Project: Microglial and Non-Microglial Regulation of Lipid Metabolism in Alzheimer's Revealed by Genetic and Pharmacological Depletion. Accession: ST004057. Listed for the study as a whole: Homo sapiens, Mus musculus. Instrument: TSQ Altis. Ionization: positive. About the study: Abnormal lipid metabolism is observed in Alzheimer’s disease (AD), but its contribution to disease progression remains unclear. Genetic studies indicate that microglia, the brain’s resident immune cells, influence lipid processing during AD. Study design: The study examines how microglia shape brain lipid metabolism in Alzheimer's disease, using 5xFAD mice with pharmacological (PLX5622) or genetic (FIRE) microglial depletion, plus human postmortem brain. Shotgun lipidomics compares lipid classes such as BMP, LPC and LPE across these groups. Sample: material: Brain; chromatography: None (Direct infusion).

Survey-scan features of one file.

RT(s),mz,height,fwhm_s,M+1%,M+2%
339,963.4,2.1e5,13,-,-
339,891.0,1.5e5,8,-,-
339,601.7,2.8e5,17,-,-
339,611.0,2.7e5,15,-,-
339,955.6,2.4e5,30,-,-
339,869.2,2.3e5,9,-,-
339,629.9,2.1e5,10,-,-
339,994.1,1.9e5,30,-,-
339,991.2,1.7e5,8,-,-
339,942.2,1.6e5,6,-,-
340,661.4,2.9e5,46,-,-
340,969.3,2.8e5,22,-,-
340,638.7,2.7e5,8,-,-
340,864.0,2.4e5,9,-,-
340,974.6,2.4e5,8,-,-
340,715.8,2.0e5,12,-,-
341,689.5,2.8e5,302,-,-
341,602.6,2.6e5,12,-,-
341,966.2,2.0e5,6,-,-
341,921.8,2.0e5,6,-,-
341,977.0,2.0e5,26,-,-
341,716.1,1.7e5,7,-,-
342,666.4,3.0e5,22,-,-
342,852.0,2.7e5,5,-,-
342,954.7,2.6e5,46,-,-
342,957.3,2.4e5,26,-,-
342,937.8,2.2e5,7,-,-
342,720.0,2.1e5,14,-,-
342,869.9,1.6e5,8,-,-
343,602.2,2.8e5,47,-,-
343,745.1,2.8e5,18,-,-
343,951.7,2.6e5,6,-,-
343,926.5,2.4e5,29,-,-
343,962.2,2.0e5,6,-,-
343,988.1,1.3e5,4,-,-
343,705.8,2.8e5,14,-,-
343,978.5,2.7e5,52,-,-
343,633.8,2.1e5,6,-,-
343,982.8,1.7e5,10,-,-
344,650.4,3.0e5,44,-,-
344,908.2,2.9e5,8,-,-
344,970.6,2.5e5,30,-,-
344,646.4,2.4e5,20,-,-
344,704.1,2.3e5,14,-,-
344,714.1,2.2e5,26,-,-
344,923.0,2.0e5,6,-,-
344,927.0,1.6e5,16,-,-
345,644.4,3.0e5,11,-,-
345,655.8,2.2e5,7,-,-
345,634.2,2.0e5,24,-,-
345,698.0,1.9e5,14,-,-
346,997.6,2.9e5,308,-,-
346,825.8,2.5e5,7,-,-
346,964.3,1.7e5,7,-,-
346,950.9,1.3e5,9,-,-
347,985.6,2.8e5,50,-,-
347,690.9,2.7e5,24,-,-
347,988.8,2.7e5,13,-,-
347,853.2,2.7e5,9,-,-
347,907.0,2.6e5,18,-,-
347,627.5,2.6e5,29,-,-
347,730.2,2.5e5,6,-,-
347,654.7,2.4e5,15,-,-
347,824.9,2.2e5,9,-,-
347,925.5,2.2e5,28,-,-
347,662.1,2.1e5,13,-,-
347,888.0,1.9e5,14,-,-
347,992.1,1.7e5,9,-,-
347,923.7,1.7e5,6,-,-
347,642.0,3.1e5,13,-,-
347,871.8,3.0e5,14,-,-
347,860.8,2.6e5,10,-,-
347,938.2,2.6e5,3,-,-
347,672.9,2.6e5,7,-,-
347,718.5,2.6e5,20,-,-
347,943.0,2.5e5,9,-,-
347,604.9,2.4e5,6,-,-
347,952.8,2.4e5,6,-,-
347,600.8,2.2e5,8,-,-
347,913.1,2.1e5,10,-,-
347,995.3,2.1e5,22,-,-
347,659.0,2.0e5,10,-,-
347,937.0,1.9e5,24,-,-
347,729.0,1.9e5,10,-,-
348,686.7,3.1e5,29,-,-
348,862.8,3.0e5,14,-,-
348,622.9,2.9e5,19,-,-
348,638.4,2.9e5,47,-,-
348,618.4,2.6e5,35,-,-
348,660.5,2.3e5,38,-,-
348,629.3,2.2e5,9,-,-
348,995.9,2.2e5,29,-,-
348,998.9,2.2e5,18,-,-
348,967.9,2.1e5,11,-,-
348,675.9,2.0e5,11,-,-
349,843.1,2.5e5,8,-,-
349,894.7,2.4e5,9,-,-
349,888.9,2.4e5,4,-,-
349,998.6,2.4e5,307,-,-
350,674.6,2.5e5,11,-,-
350,917.8,2.4e5,14,-,-
351,748.8,2.7e5,14,-,-
351,876.1,2.4e5,18,-,-
351,643.9,2.4e5,10,-,-
351,878.9,2.3e5,12,-,-
351,749.9,2.1e5,17,-,-
351,925.0,1.8e5,18,-,-
352,751.0,2.4e5,6,-,-
352,640.1,2.4e5,8,-,-
352,687.1,2.3e5,14,-,-
352,935.8,2.1e5,10,-,-
352,708.1,1.9e5,4,-,-
352,623.4,2.7e5,31,-,-
352,921.9,2.5e5,6,-,-
352,717.6,2.4e5,22,-,-
352,973.9,2.2e5,10,-,-
352,977.9,2.0e5,13,-,-
353,858.9,2.8e5,10,-,-
353,940.1,2.3e5,5,-,-
353,912.6,2.3e5,17,-,-
353,678.1,2.2e5,15,-,-
353,627.8,2.0e5,14,-,-
353,983.2,1.0e5,6,-,-
354,646.6,2.7e5,10,-,-
354,703.0,2.5e5,9,-,-
354,887.5,2.3e5,40,-,-
354,614.0,2.1e5,20,-,-
355,894.5,2.9e5,58,-,-
355,866.9,2.7e5,18,-,-
355,883.2,2.4e5,8,-,-
355,969.7,2.4e5,8,-,-
355,871.0,2.4e5,6,-,-
355,966.2,2.3e5,10,-,-
355,934.8,2.3e5,11,-,-
356,685.0,3.1e5,16,-,-
356,621.2,2.1e5,14,-,-
356,715.0,2.0e5,31,-,-
356,645.9,2.0e5,12,-,-
356,963.0,1.9e5,12,-,-
356,897.9,2.9e5,15,-,-
356,875.6,2.7e5,10,-,-
356,964.6,2.4e5,309,-,-
356,667.9,2.0e5,9,-,-
356,642.1,1.9e5,9,-,-
357,749.7,3.1e5,24,-,-
357,601.6,2.9e5,9,-,-
357,733.0,2.6e5,10,-,-
357,880.2,2.4e5,10,-,-
357,729.7,2.3e5,11,-,-
357,956.3,2.3e5,12,-,-
357,715.8,2.2e5,20,-,-
357,665.8,2.0e5,15,-,-
358,620.5,2.4e5,34,-,-
358,635.6,2.4e5,22,-,-
358,719.0,2.2e5,18,-,-
358,618.9,2.2e5,30,-,-
359,638.7,2.7e5,11,-,-
360,689.7,2.9e5,35,-,-
360,955.5,2.5e5,20,-,-
360,909.8,2.3e5,6,-,-
360,901.9,2.6e5,9,-,-
360,916.2,2.0e5,18,-,-
360,672.0,1.5e5,10,-,-
361,638.3,3.0e5,26,-,-
361,661.8,2.9e5,27,-,-
361,662.7,2.8e5,11,-,-
361,689.0,2.6e5,13,-,-
361,981.3,2.4e5,5,-,-
361,648.9,2.3e5,8,-,-
361,655.3,2.3e5,22,-,-
361,603.9,2.1e5,6,-,-
361,703.2,1.9e5,5,-,-
362,728.9,2.3e5,10,-,-
362,939.9,1.4e5,10,-,-
363,920.5,3.0e5,15,-,-
363,671.4,2.7e5,18,-,-
363,974.2,2.5e5,18,-,-
363,865.1,2.0e5,6,-,-
364,646.4,2.8e5,24,-,-
364,659.9,2.4e5,18,-,-
364,886.0,2.0e5,14,-,-
364,901.1,2.0e5,14,-,-
364,603.0,2.3e5,20,-,-
364,615.9,2.1e5,8,-,-
364,630.9,2.1e5,6,-,-
364,925.1,1.9e5,7,-,-
364,934.0,1.8e5,5,-,-
364,951.9,1.3e5,3,-,-
365,902.5,2.9e5,7,-,-
365,633.1,2.6e5,21,-,-
365,888.6,2.4e5,6,-,-
365,893.2,2.3e5,17,-,-
365,619.8,2.2e5,12,-,-
365,630.0,2.2e5,9,-,-
365,678.8,1.6e5,6,-,-
366,912.9,2.0e5,9,-,-
366,964.2,1.9e5,12,-,-
367,657.2,2.8e5,6,-,-
367,870.2,2.3e5,6,-,-
367,622.6,2.2e5,19,-,-
